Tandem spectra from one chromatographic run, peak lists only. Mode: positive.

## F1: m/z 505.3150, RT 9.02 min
95.091,13.1%|97.102,14.2%|137.140,15.8%|149.100,11.5%|157.115,15.8%|166.049,11.7%|169.168,12.2%|191.132,14.9%|192.073,13.1%|197.081,11.9%|209.118,27.7%|223.101,11.3%|237.112,49.3%|238.117,17.6%|255.131,12.4%|258.191,13.3%|284.300,11.7%|295.160,11.0%|310.200,12.2%|333.170,12.4%|392.313,19.1%|393.177,20.0%|447.303,11.5%|457.284,21.6%|458.279,11.7%|496.275,12.2%|503.293,12.4%|505.321,100.0%.

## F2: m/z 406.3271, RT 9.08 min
84.939,60.4%|91.056,66.4%|93.072,50.5%|109.105,75.2%|113.077,45.6%|143.112,65.3%|151.031,36.6%|179.072,39.6%|182.087,47.5%|184.074,52.5%|185.895,42.6%|187.086,53.5%|193.044,56.4%|196.100,38.6%|207.112,56.4%|209.111,46.5%|250.183,46.5%|258.016,38.6%|264.275,53.5%|265.271,57.4%|279.198,41.6%|294.167,38.6%|313.179,40.6%|360.324,77.2%|389.319,40.6%|401.861,54.4%|404.444,48.5%|406.330,100.0%.

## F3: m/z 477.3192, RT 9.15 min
91.053,12.0%|117.088,11.7%|128.061,12.4%|137.064,13.4%|137.096,11.3%|157.065,12.2%|159.081,19.7%|163.091,12.6%|166.127,14.3%|187.119,14.5%|196.106,11.5%|197.123,12.2%|245.112,11.5%|252.051,13.6%|275.075,11.5%|291.080,52.8%|293.084,13.0%|299.259,11.5%|325.096,11.5%|347.142,48.4%|365.192,15.5%|384.324,13.0%|403.204,74.9%|404.211,35.8%|415.294,12.0%|459.267,14.1%|475.310,12.4%|477.318,100.0%.

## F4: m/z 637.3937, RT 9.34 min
119.080,8.2%|123.122,9.4%|142.084,8.7%|177.114,8.2%|211.098,100.0%|212.106,15.0%|219.170,8.9%|242.292,9.0%|245.193,8.7%|251.096,41.9%|252.272,28.8%|254.151,8.5%|264.271,38.8%|271.121,9.7%|283.285,11.9%|292.156,22.8%|304.162,9.8%|317.153,8.3%|334.165,19.4%|338.409,8.9%|411.277,10.2%|465.245,8.7%|575.349,14.1%|615.849,10.5%|634.410,9.6%|635.183,8.3%|635.376,22.5%|637.393,46.7%.

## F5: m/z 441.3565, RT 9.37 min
95.091,10.7%|109.061,9.8%|120.081,14.7%|121.069,8.4%|123.085,7.8%|125.107,7.9%|146.028,6.7%|162.100,9.5%|166.088,7.1%|169.137,7.2%|189.036,7.6%|199.017,7.4%|220.047,8.3%|251.029,7.2%|259.208,7.8%|267.030,8.3%|285.185,11.2%|313.327,7.6%|326.323,9.3%|327.308,17.8%|327.344,9.8%|356.298,7.1%|402.368,8.3%|407.231,9.3%|417.070,7.4%|438.379,10.2%|439.367,7.4%|441.354,100.0%.

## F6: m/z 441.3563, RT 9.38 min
93.070,6.8%|95.083,9.1%|101.027,6.6%|106.051,9.7%|107.088,11.0%|120.082,7.4%|123.085,8.0%|125.027,8.0%|135.116,8.9%|156.088,6.3%|158.889,6.2%|162.082,9.5%|165.057,11.8%|167.032,6.9%|175.025,8.3%|178.065,6.0%|184.885,7.3%|189.034,6.8%|207.983,12.2%|244.220,8.3%|259.077,6.9%|280.292,6.5%|300.178,7.3%|308.169,6.8%|326.302,6.0%|399.224,7.6%|439.380,6.8%|441.358,100.0%.

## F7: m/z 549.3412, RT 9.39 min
79.041,11.8%|121.099,10.9%|123.080,12.0%|130.103,12.0%|139.075,11.5%|165.056,24.4%|167.075,13.6%|167.147,11.1%|185.084,32.8%|185.108,13.8%|198.051,19.0%|225.124,11.7%|227.097,13.6%|227.127,12.0%|234.148,12.7%|252.273,11.3%|264.270,100.0%|281.294,11.1%|376.187,19.7%|380.400,21.1%|411.385,61.7%|437.220,16.7%|439.235,27.4%|464.389,12.7%|489.318,14.0%|491.333,14.5%|546.459,11.3%|549.339,48.0%.

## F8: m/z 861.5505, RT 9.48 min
95.085,17.7%|101.095,15.6%|109.107,15.4%|149.065,23.4%|184.076,34.5%|204.091,18.4%|206.112,19.6%|268.999,16.3%|415.174,100.0%|471.237,35.0%|472.235,29.1%|527.297,60.3%|528.301,19.4%|563.226,51.3%|564.238,19.9%|581.237,40.2%|583.356,15.8%|619.286,17.3%|620.295,22.5%|625.629,15.8%|628.416,16.6%|637.299,38.5%|673.610,16.6%|675.345,22.2%|675.624,22.7%|731.408,21.8%|732.407,16.6%|859.583,15.8%.

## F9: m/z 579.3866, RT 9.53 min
84.080,10.0%|95.085,11.4%|109.111,16.9%|123.120,10.4%|198.212,12.5%|208.109,10.4%|208.172,13.5%|224.061,11.6%|238.107,22.7%|267.124,10.0%|327.332,10.0%|352.142,10.5%|353.123,11.4%|367.315,10.7%|390.195,10.5%|449.297,10.4%|463.365,11.2%|465.253,16.2%|466.242,11.6%|467.265,25.0%|503.282,11.1%|518.386,18.5%|537.311,35.0%|538.320,20.2%|551.322,10.5%|577.375,38.3%|577.518,19.0%|579.384,100.0%.

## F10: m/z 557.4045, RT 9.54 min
150.062,16.4%|167.068,14.8%|169.050,42.8%|172.071,17.9%|177.090,100.0%|179.033,21.0%|189.126,15.1%|193.096,17.9%|193.120,58.7%|195.064,35.6%|197.080,22.9%|199.179,14.0%|221.046,29.9%|223.061,34.9%|233.246,14.0%|239.059,21.8%|241.070,29.0%|274.185,14.2%|281.174,14.2%|282.238,13.5%|309.202,36.0%|337.236,19.7%|403.207,18.1%|413.285,19.4%|441.321,14.0%|446.251,36.3%|471.310,14.0%|515.334,31.4%.

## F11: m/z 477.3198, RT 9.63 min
79.055,12.8%|113.077,16.0%|147.116,14.0%|152.073,12.0%|153.057,41.3%|154.058,12.6%|163.121,12.6%|189.172,13.6%|193.033,11.6%|226.106,10.8%|236.123,14.0%|253.066,10.4%|291.133,10.8%|305.174,20.0%|311.296,30.5%|313.323,13.8%|322.292,12.0%|350.155,10.6%|365.196,20.0%|377.928,11.4%|389.332,11.0%|413.314,11.0%|415.341,11.0%|424.273,10.6%|437.310,11.0%|461.356,12.8%|475.311,11.8%|477.320,100.0%.

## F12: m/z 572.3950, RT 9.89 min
110.100,10.8%|149.060,14.0%|177.090,18.3%|196.072,10.8%|220.136,11.9%|221.114,15.9%|241.067,23.2%|247.108,14.0%|248.090,29.4%|248.128,22.0%|249.136,14.9%|251.130,17.7%|264.121,11.1%|266.143,11.1%|288.126,12.8%|295.119,13.7%|331.237,33.0%|359.230,13.8%|400.242,36.3%|401.250,11.1%|458.323,12.8%|460.266,36.5%|461.297,23.5%|462.312,11.6%|512.371,21.8%|539.610,11.6%|569.410,16.6%|572.396,100.0%.

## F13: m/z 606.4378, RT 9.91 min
149.099,7.5%|177.092,7.8%|189.128,14.6%|217.123,22.9%|218.129,10.3%|234.148,8.7%|235.134,22.8%|258.152,41.4%|259.154,7.8%|264.269,13.0%|276.162,100.0%|277.165,15.5%|282.276,7.9%|304.158,10.7%|322.167,48.9%|323.172,16.3%|336.184,38.6%|337.184,9.2%|364.178,26.2%|365.191,9.6%|434.295,34.9%|435.295,9.2%|448.304,8.3%|494.308,11.2%|495.311,7.7%|603.408,9.8%|604.415,13.4%|606.439,50.8%.

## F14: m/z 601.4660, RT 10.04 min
118.935,10.3%|142.089,10.3%|149.029,8.2%|155.148,8.5%|156.978,10.6%|171.105,8.8%|195.141,12.1%|224.165,13.4%|231.190,11.9%|235.130,9.5%|244.052,8.3%|264.277,8.8%|274.212,9.5%|276.161,10.3%|297.316,12.3%|314.288,9.8%|326.266,11.3%|330.278,10.0%|344.300,8.8%|417.366,11.5%|421.261,28.1%|441.086,8.8%|569.444,9.7%|574.429,10.8%|585.042,9.5%|598.324,9.7%|598.640,10.6%|601.466,100.0%.

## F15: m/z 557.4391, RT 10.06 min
93.070,3.2%|119.086,2.8%|149.133,2.8%|165.092,3.2%|165.128,2.7%|175.088,2.5%|184.078,2.5%|185.100,2.6%|185.129,2.8%|196.144,2.5%|202.122,2.5%|209.114,2.8%|233.231,2.4%|254.141,2.4%|264.266,6.5%|265.274,4.7%|281.264,2.5%|320.215,3.1%|327.304,2.5%|348.376,2.5%|381.221,2.8%|409.959,3.2%|431.238,2.5%|448.266,3.5%|519.406,3.0%|555.442,3.2%|555.561,2.5%|557.439,100.0%.

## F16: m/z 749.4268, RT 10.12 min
117.086,16.3%|149.060,28.3%|163.112,24.8%|184.074,72.3%|185.080,23.2%|205.129,29.3%|214.166,17.1%|249.297,18.1%|261.183,16.0%|306.178,17.9%|327.200,16.0%|330.177,19.5%|334.172,27.2%|352.174,18.9%|415.177,72.0%|416.179,32.0%|422.196,16.5%|471.241,100.0%|472.238,18.7%|507.304,16.5%|527.306,49.1%|563.227,18.1%|587.511,16.8%|605.549,42.7%|606.557,36.8%|675.363,22.1%|745.489,44.5%|746.512,22.9%.

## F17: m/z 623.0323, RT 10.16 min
225.772,12.9%|235.004,12.9%|245.933,18.0%|248.989,12.5%|252.269,22.8%|264.269,100.0%|265.273,33.2%|282.280,39.9%|289.940,15.2%|340.393,13.9%|352.133,13.1%|365.287,12.5%|373.966,12.4%|393.976,18.5%|413.976,15.0%|415.969,23.6%|435.989,14.0%|456.977,12.5%|475.997,24.9%|477.993,14.8%|520.018,13.3%|540.006,53.8%|541.009,16.3%|558.014,41.9%|589.443,14.6%|620.441,17.2%|621.379,13.1%|623.029,53.9%.

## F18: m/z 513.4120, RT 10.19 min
97.071,4.7%|132.103,6.6%|133.097,5.1%|155.004,6.2%|174.132,5.5%|190.141,7.7%|213.070,5.1%|223.163,5.6%|226.893,7.1%|256.259,5.6%|257.269,5.8%|258.153,5.5%|260.166,5.2%|274.260,5.1%|283.171,4.9%|283.258,5.4%|284.262,6.2%|290.070,7.3%|297.226,4.6%|328.157,4.8%|335.226,6.3%|364.718,5.7%|364.797,4.7%|402.234,6.0%|439.412,4.7%|466.455,6.1%|511.399,7.0%|513.415,100.0%.

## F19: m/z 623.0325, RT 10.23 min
141.133,14.4%|168.000,13.4%|185.158,15.9%|252.269,40.3%|264.269,100.0%|265.275,52.0%|282.276,21.4%|283.282,15.3%|284.305,13.8%|304.192,18.5%|351.961,15.7%|391.968,16.9%|393.975,17.5%|415.971,18.7%|431.254,18.3%|455.987,22.8%|457.982,22.6%|475.992,16.1%|477.997,33.9%|540.008,66.1%|541.018,14.0%|558.013,35.0%|563.486,16.1%|619.370,14.4%|620.446,23.6%|621.404,17.7%|621.471,18.1%|623.031,89.2%.

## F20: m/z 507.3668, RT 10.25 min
89.053,8.8%|95.091,10.0%|118.088,14.0%|165.051,9.5%|167.071,9.5%|203.143,7.9%|213.793,8.2%|215.188,8.8%|219.228,11.5%|227.196,8.9%|252.267,9.8%|282.121,8.1%|294.307,9.5%|339.176,10.4%|359.215,9.7%|362.341,10.0%|393.218,8.6%|394.236,8.4%|395.240,31.1%|411.030,13.4%|441.298,8.1%|460.281,12.0%|465.365,8.9%|466.511,9.1%|486.312,8.2%|504.296,15.6%|505.355,29.7%|507.371,100.0%.

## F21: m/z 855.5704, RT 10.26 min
232.949,11.0%|247.830,11.9%|284.001,10.5%|296.168,19.1%|300.050,12.4%|304.238,11.7%|306.158,11.5%|332.180,13.7%|354.169,13.6%|360.207,13.4%|378.195,14.6%|415.222,25.4%|416.228,16.5%|422.218,12.5%|470.293,10.7%|477.322,11.9%|490.351,11.3%|494.182,12.7%|516.330,15.1%|590.337,11.9%|615.566,11.9%|679.450,14.8%|680.453,11.3%|787.676,11.5%|793.584,13.9%|795.605,13.1%|853.580,11.3%|855.566,100.0%.

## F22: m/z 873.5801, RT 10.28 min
108.083,11.7%|115.077,9.1%|142.955,12.5%|184.077,18.3%|207.123,9.1%|215.165,10.7%|250.135,8.9%|260.162,8.6%|288.190,9.1%|306.151,9.7%|310.304,9.1%|349.165,8.7%|409.259,10.2%|451.248,10.7%|489.258,10.1%|541.212,8.7%|563.510,9.9%|564.365,9.1%|593.374,10.4%|602.410,9.7%|710.638,8.6%|791.579,21.0%|792.573,14.9%|804.553,9.4%|813.553,23.8%|869.077,11.4%|871.572,9.4%|873.585,100.0%.

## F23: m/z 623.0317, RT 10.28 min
95.091,12.5%|121.101,24.6%|135.115,13.3%|167.999,14.9%|245.934,15.4%|252.267,22.5%|264.269,100.0%|265.273,51.3%|283.274,21.5%|292.299,15.4%|331.956,14.2%|351.955,13.2%|393.980,18.2%|415.975,27.4%|455.990,16.5%|475.994,13.7%|477.985,23.1%|540.012,40.7%|541.012,20.8%|558.014,38.6%|558.050,15.6%|604.607,19.9%|620.372,17.7%|620.407,13.2%|620.452,23.1%|621.418,27.0%|621.461,19.2%|623.030,71.8%.

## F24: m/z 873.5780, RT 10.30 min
124.088,12.3%|145.090,14.3%|158.098,12.8%|164.151,12.5%|180.185,12.8%|184.072,15.8%|189.068,14.9%|229.928,11.9%|257.782,18.2%|258.162,15.1%|291.127,11.9%|313.087,12.8%|332.209,12.5%|425.306,13.6%|548.278,13.0%|612.369,12.1%|626.618,12.1%|644.539,15.4%|653.563,12.8%|708.477,19.5%|792.583,15.1%|813.574,15.6%|814.560,17.1%|815.517,16.9%|815.575,15.1%|849.574,12.1%|869.580,12.1%|873.577,100.0%.

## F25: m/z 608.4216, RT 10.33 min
87.044,21.9%|97.067,12.7%|180.076,12.0%|207.066,18.6%|211.079,12.4%|221.047,12.7%|225.077,54.4%|227.096,17.2%|228.094,18.9%|238.076,13.8%|293.224,11.9%|299.204,12.4%|309.152,13.9%|365.159,13.1%|433.258,15.8%|435.276,26.2%|493.274,21.0%|495.294,20.3%|496.297,12.9%|497.298,15.3%|505.359,11.5%|546.391,11.7%|547.399,13.6%|585.022,12.2%|605.406,100.0%|605.574,12.6%|606.405,83.8%|608.422,76.6%.

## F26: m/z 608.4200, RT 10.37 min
163.083,16.9%|185.938,14.7%|193.052,20.1%|210.075,17.8%|221.047,23.2%|223.062,13.8%|225.048,18.4%|225.081,15.9%|299.066,15.7%|304.855,15.9%|310.311,15.9%|355.069,21.3%|435.279,16.3%|436.280,13.8%|464.264,14.1%|480.337,20.5%|493.273,13.8%|494.280,20.1%|495.287,51.4%|496.294,24.2%|546.383,21.3%|547.415,17.2%|548.412,16.1%|565.554,20.1%|605.407,40.7%|605.591,20.0%|606.401,39.1%|608.420,100.0%.

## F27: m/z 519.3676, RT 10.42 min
125.058,12.5%|135.088,12.4%|153.055,13.5%|153.087,11.8%|179.106,16.3%|189.166,21.5%|193.080,10.7%|195.146,15.7%|202.051,11.2%|209.134,12.7%|250.142,11.8%|251.045,20.0%|252.052,13.7%|265.823,11.2%|273.176,10.7%|281.291,12.2%|295.113,11.6%|296.148,11.8%|307.112,25.3%|311.303,11.2%|336.320,10.9%|363.171,23.4%|364.179,27.1%|365.178,11.8%|366.341,11.2%|407.242,43.5%|407.307,11.0%|519.367,100.0%.

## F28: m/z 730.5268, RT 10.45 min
123.027,11.4%|164.042,14.0%|182.109,11.4%|184.074,100.0%|193.052,10.9%|211.214,12.0%|257.167,12.6%|260.159,13.8%|263.217,11.4%|283.268,12.8%|312.215,11.2%|316.158,11.6%|321.176,11.6%|421.322,11.2%|475.285,11.6%|520.353,11.8%|575.502,11.8%|590.554,12.0%|591.524,36.0%|595.865,11.2%|602.356,11.4%|617.515,11.6%|673.450,12.2%|726.549,14.0%|727.465,28.3%|727.528,18.0%|728.515,31.2%|730.521,46.1%.

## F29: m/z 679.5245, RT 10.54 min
243.303,18.3%|264.271,17.8%|292.301,16.7%|297.140,12.0%|307.196,16.4%|317.212,12.8%|335.267,12.2%|345.181,12.8%|353.212,17.6%|360.870,11.5%|363.259,12.4%|372.219,11.5%|391.257,100.0%|392.259,22.1%|405.227,11.5%|409.264,17.6%|465.334,18.2%|465.382,12.2%|466.341,19.1%|495.270,13.9%|519.359,21.4%|521.396,18.5%|522.392,21.2%|595.458,22.8%|596.464,11.7%|616.557,11.3%|677.406,45.1%|679.525,29.0%.

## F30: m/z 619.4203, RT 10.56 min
129.053,17.2%|148.978,17.2%|184.221,16.9%|197.131,20.3%|223.107,16.4%|227.118,17.2%|238.111,15.8%|249.828,18.2%|253.271,18.5%|264.269,43.8%|265.276,22.2%|269.098,17.9%|340.225,17.2%|385.209,17.4%|426.315,17.4%|457.296,17.7%|490.306,22.9%|507.293,47.5%|540.005,59.9%|541.012,21.1%|558.032,22.4%|559.509,26.1%|560.432,18.5%|579.377,22.7%|616.567,30.9%|617.388,16.1%|617.518,20.6%|619.417,100.0%.

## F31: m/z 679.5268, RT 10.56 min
141.070,13.4%|177.164,14.0%|185.139,14.2%|251.141,20.5%|279.133,42.3%|292.305,15.9%|337.360,13.6%|338.204,15.0%|347.197,14.0%|358.146,13.6%|391.261,100.0%|392.264,38.6%|409.267,22.4%|437.348,15.4%|465.334,27.6%|466.350,22.8%|519.368,15.9%|521.396,38.8%|567.395,23.8%|595.469,15.4%|596.469,27.9%|608.387,15.0%|621.424,17.3%|632.419,15.2%|676.468,17.7%|676.529,14.4%|677.411,42.9%|677.567,20.7%.

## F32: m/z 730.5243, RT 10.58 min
97.098,13.1%|104.111,12.9%|137.135,11.3%|184.032,10.7%|184.073,100.0%|186.076,12.3%|203.138,13.1%|223.109,10.7%|228.084,12.9%|264.273,10.7%|336.143,15.2%|370.220,12.3%|379.207,16.6%|422.506,10.7%|466.288,12.7%|468.260,10.9%|506.337,13.9%|542.513,11.1%|591.532,21.5%|600.385,10.7%|605.536,16.2%|632.554,11.1%|667.489,15.4%|671.507,11.3%|727.465,11.1%|727.525,25.4%|728.393,13.3%|730.518,66.4%.

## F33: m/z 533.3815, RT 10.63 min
147.022,4.6%|147.113,5.0%|220.171,4.7%|221.145,6.1%|253.264,5.0%|254.239,4.7%|264.270,5.0%|266.172,5.6%|279.257,5.5%|280.281,5.7%|281.294,23.1%|282.224,4.6%|282.281,100.0%|283.288,8.0%|284.802,4.8%|299.307,17.2%|310.313,7.5%|329.306,5.1%|336.816,6.2%|378.298,5.3%|421.248,9.5%|433.246,5.7%|458.470,4.8%|508.361,5.1%|530.537,4.8%|531.308,4.8%|531.385,7.3%|533.385,10.0%.

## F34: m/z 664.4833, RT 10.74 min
87.042,16.9%|111.111,11.2%|128.038,12.3%|176.897,10.5%|184.094,10.6%|211.202,12.4%|260.127,14.7%|264.270,20.2%|278.141,12.9%|285.243,12.1%|311.296,12.0%|324.149,10.5%|380.210,21.9%|408.419,10.6%|440.225,23.8%|492.334,12.6%|523.475,55.0%|523.534,13.3%|524.482,11.7%|550.379,26.7%|551.368,11.4%|552.357,26.4%|553.363,18.3%|661.466,13.0%|661.480,16.9%|662.495,99.6%|662.612,14.4%|664.480,100.0%.

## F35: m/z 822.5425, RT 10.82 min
117.095,21.1%|124.084,28.6%|147.990,18.6%|164.006,24.9%|175.136,18.9%|198.076,23.3%|203.104,19.2%|226.074,18.2%|229.001,23.0%|235.096,19.5%|248.006,22.7%|265.116,19.2%|283.117,57.2%|294.178,20.8%|306.013,19.5%|313.186,20.8%|489.303,22.7%|505.305,20.8%|648.523,20.1%|708.468,18.2%|760.484,22.3%|761.529,36.5%|818.581,37.4%|819.528,35.9%|819.600,40.3%|820.543,56.6%|820.778,26.1%|822.547,100.0%.

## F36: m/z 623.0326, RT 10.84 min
107.093,16.4%|197.192,13.3%|223.160,15.0%|225.933,13.8%|237.225,16.7%|252.275,15.7%|253.270,15.9%|264.271,100.0%|265.281,20.3%|275.988,14.5%|290.927,15.0%|295.122,14.7%|306.311,15.0%|340.349,26.3%|370.312,14.0%|393.980,19.1%|395.204,15.2%|412.026,18.4%|413.998,15.2%|477.986,23.2%|540.011,73.4%|573.378,14.5%|606.593,14.7%|620.369,17.6%|620.449,24.4%|621.378,21.5%|621.512,15.2%|623.033,87.9%.

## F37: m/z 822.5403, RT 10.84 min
113.133,20.1%|175.133,23.7%|191.176,25.0%|207.819,18.8%|237.856,19.8%|263.097,23.0%|264.111,19.5%|283.115,52.3%|295.119,19.5%|305.106,21.4%|319.337,25.0%|363.140,19.8%|525.352,19.5%|539.641,18.8%|640.619,21.4%|648.409,19.2%|719.558,22.4%|741.034,20.1%|759.486,19.5%|759.563,20.1%|760.515,19.2%|761.515,26.6%|818.558,24.3%|819.523,35.1%|819.555,61.0%|819.594,26.3%|820.547,54.9%|822.543,100.0%.

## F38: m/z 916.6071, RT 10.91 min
158.961,10.4%|194.092,10.6%|201.848,10.0%|270.131,13.2%|295.002,11.3%|308.283,10.4%|311.113,12.5%|314.169,10.4%|332.187,10.8%|337.235,12.5%|341.296,10.6%|349.207,17.1%|360.191,9.7%|364.740,14.7%|378.191,12.3%|393.287,11.5%|416.217,11.9%|439.208,11.7%|475.280,9.7%|483.401,10.2%|517.382,11.7%|554.389,11.0%|671.429,10.4%|697.456,13.2%|748.524,14.9%|860.611,11.7%|914.586,18.6%|916.611,100.0%.

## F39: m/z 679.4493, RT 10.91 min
217.199,15.3%|244.216,15.8%|301.166,16.3%|313.180,21.6%|317.233,16.5%|395.332,16.5%|465.321,20.8%|493.248,16.3%|511.268,39.8%|549.309,23.8%|550.311,40.6%|553.389,23.1%|567.324,21.8%|568.355,15.8%|605.377,29.6%|606.369,27.6%|608.871,17.0%|615.490,22.6%|616.478,15.5%|623.397,15.0%|661.450,32.8%|662.439,22.1%|665.447,16.8%|676.510,34.1%|676.645,16.8%|677.406,100.0%|677.468,25.1%|679.452,18.5%.

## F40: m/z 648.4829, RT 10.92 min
133.103,18.0%|190.125,55.2%|191.129,28.3%|226.124,27.3%|263.258,26.2%|264.272,100.0%|265.275,21.4%|276.161,18.8%|282.280,31.3%|286.145,79.9%|287.147,26.2%|304.152,23.5%|305.165,17.5%|322.166,21.1%|323.171,17.7%|332.144,19.5%|350.161,19.9%|360.215,23.0%|378.228,94.7%|379.228,29.6%|406.224,47.1%|462.286,17.8%|490.357,18.6%|518.347,27.3%|536.361,18.4%|593.346,20.7%|645.481,19.0%|648.476,52.9%.

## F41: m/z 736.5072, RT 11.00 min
120.967,16.1%|131.061,14.1%|133.062,10.7%|164.010,12.0%|165.094,11.1%|184.075,58.3%|185.078,13.4%|193.087,16.1%|221.076,14.8%|237.077,15.6%|239.092,30.0%|257.105,16.7%|279.092,15.8%|313.158,11.1%|319.259,10.1%|369.225,10.4%|560.382,10.3%|563.360,11.2%|575.509,16.3%|597.486,16.7%|616.536,11.8%|647.425,10.1%|671.626,11.8%|675.471,18.5%|732.536,17.1%|733.488,36.0%|734.499,19.1%|736.509,100.0%.

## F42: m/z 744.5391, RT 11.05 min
53.974,5.9%|97.100,6.3%|164.013,10.5%|183.224,7.1%|184.072,12.1%|194.999,11.3%|232.133,6.7%|252.101,6.3%|260.162,6.9%|267.261,6.4%|290.137,6.3%|296.089,6.5%|308.156,8.6%|334.165,7.2%|377.271,6.9%|386.931,7.9%|390.160,6.5%|461.420,9.4%|599.490,7.0%|599.729,5.9%|603.539,14.8%|623.849,6.8%|632.417,13.0%|633.428,6.9%|685.523,6.0%|700.419,9.6%|742.516,8.4%|744.534,100.0%.

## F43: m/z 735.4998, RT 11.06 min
109.098,8.5%|163.093,8.5%|164.008,19.4%|184.075,39.0%|185.077,11.7%|193.087,14.6%|195.100,8.7%|211.098,18.2%|234.145,12.5%|237.077,11.4%|239.091,91.3%|240.136,8.9%|257.105,18.2%|258.105,10.3%|295.139,13.4%|313.287,8.5%|324.179,9.0%|563.356,9.1%|575.501,21.5%|619.394,9.0%|673.459,11.8%|675.490,13.7%|676.482,9.4%|702.563,8.6%|731.544,22.2%|732.528,14.8%|733.487,20.5%|735.499,100.0%.

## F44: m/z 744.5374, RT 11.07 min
101.065,6.6%|153.062,7.8%|163.147,6.1%|184.072,7.6%|188.099,5.9%|195.004,6.0%|251.089,9.7%|261.173,7.1%|288.124,7.0%|305.254,6.2%|311.110,6.2%|313.087,8.0%|314.094,6.0%|494.380,7.7%|504.509,6.1%|546.325,5.9%|583.464,6.2%|601.419,6.0%|603.532,11.2%|605.533,10.7%|615.506,6.3%|632.410,14.5%|684.510,7.6%|699.430,9.7%|700.425,10.0%|740.730,6.0%|742.520,14.3%|744.538,100.0%.

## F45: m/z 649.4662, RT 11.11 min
193.050,4.4%|195.066,5.0%|213.078,15.7%|214.082,6.9%|231.092,3.6%|252.273,4.2%|253.273,3.8%|262.254,5.3%|264.270,39.1%|265.274,8.4%|282.283,5.1%|283.280,3.4%|304.163,3.5%|313.086,3.9%|322.167,5.4%|365.196,3.4%|423.201,4.4%|425.216,6.4%|477.323,4.9%|535.323,7.1%|537.346,18.1%|538.346,4.7%|587.429,4.5%|588.538,6.8%|589.443,5.9%|590.451,6.0%|647.452,41.6%|649.465,100.0%.

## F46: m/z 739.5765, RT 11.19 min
119.086,6.4%|123.082,8.1%|150.889,5.8%|164.011,10.2%|177.127,6.7%|185.131,6.4%|239.094,7.4%|239.133,7.2%|244.135,12.7%|251.091,11.9%|269.105,11.2%|290.132,7.3%|291.153,5.8%|306.136,14.0%|308.149,100.0%|309.153,18.5%|310.153,7.6%|325.174,6.2%|326.156,10.4%|359.199,6.5%|475.289,6.1%|572.392,8.5%|597.477,9.6%|615.495,6.7%|682.498,6.4%|695.448,8.1%|735.493,8.3%|737.510,6.0%.

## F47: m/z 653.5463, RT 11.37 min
110.033,8.3%|163.111,8.6%|165.136,9.4%|192.140,13.5%|219.099,8.6%|220.097,25.6%|225.077,19.6%|234.114,10.8%|236.127,10.6%|243.084,19.3%|258.124,8.8%|262.108,46.9%|262.254,8.8%|264.126,100.0%|264.269,22.3%|265.127,18.7%|280.121,20.2%|282.136,23.0%|283.142,9.3%|309.336,9.2%|320.112,15.8%|380.325,13.7%|432.238,25.1%|544.362,51.3%|545.376,11.3%|546.383,21.6%|594.500,9.9%|651.459,9.0%.

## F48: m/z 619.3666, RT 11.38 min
58.944,27.9%|222.837,25.1%|239.844,32.6%|252.271,28.8%|262.258,62.8%|263.256,25.1%|264.267,88.4%|264.296,32.6%|276.170,26.5%|352.942,27.4%|375.957,27.9%|393.009,26.5%|432.379,24.6%|475.986,40.0%|477.994,35.8%|478.315,27.9%|540.005,69.3%|541.033,25.6%|558.010,29.3%|563.426,27.9%|573.362,39.1%|577.551,26.5%|594.402,26.0%|603.612,25.1%|617.314,30.7%|617.500,28.8%|617.570,33.0%|619.369,100.0%.

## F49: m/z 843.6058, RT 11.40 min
87.042,16.5%|203.132,30.4%|229.142,17.8%|244.164,13.0%|251.102,12.8%|255.163,15.3%|261.164,12.1%|283.271,12.6%|300.157,12.1%|317.210,12.1%|325.096,12.1%|333.222,12.1%|581.552,12.4%|610.390,12.4%|613.547,14.0%|615.508,18.1%|699.413,13.5%|715.400,14.9%|761.680,13.0%|779.620,12.4%|780.514,12.4%|782.542,14.4%|783.582,19.2%|785.584,13.3%|786.590,12.6%|839.599,23.1%|841.582,16.5%|843.604,100.0%.

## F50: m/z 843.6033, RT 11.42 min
87.043,19.9%|143.088,9.1%|146.981,8.7%|200.122,11.7%|224.094,9.8%|229.139,9.9%|249.109,12.2%|263.156,9.2%|291.117,9.6%|313.204,9.4%|341.193,9.4%|404.788,11.7%|417.244,8.7%|469.233,9.6%|473.458,8.7%|557.177,8.9%|591.368,15.2%|645.524,10.8%|658.486,8.6%|672.589,11.3%|702.659,10.6%|761.609,14.3%|762.604,15.0%|839.600,12.6%|840.491,9.1%|840.698,10.1%|841.482,9.6%|843.603,100.0%.

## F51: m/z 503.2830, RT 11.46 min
136.023,9.9%|175.062,12.1%|201.081,14.1%|239.970,10.5%|241.105,11.6%|278.138,10.5%|278.162,11.3%|288.282,13.0%|295.280,12.7%|301.029,14.3%|305.144,10.5%|343.212,12.4%|347.138,12.1%|359.140,12.4%|369.387,10.5%|387.202,14.9%|390.272,25.3%|391.328,12.4%|399.237,17.4%|421.233,9.9%|445.258,10.7%|445.287,18.7%|457.273,31.1%|458.292,17.4%|501.283,10.7%|501.346,10.5%|501.460,19.3%|503.284,100.0%.

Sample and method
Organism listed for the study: Homo sapiens
Instrument: maXis
Preparation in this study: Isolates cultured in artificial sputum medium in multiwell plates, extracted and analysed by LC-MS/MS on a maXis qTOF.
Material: culture
Medium: artificial sputum medium
Data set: CF Strains ASM Media
Keywords: Cystic Fibrosis, isolates, pathogen
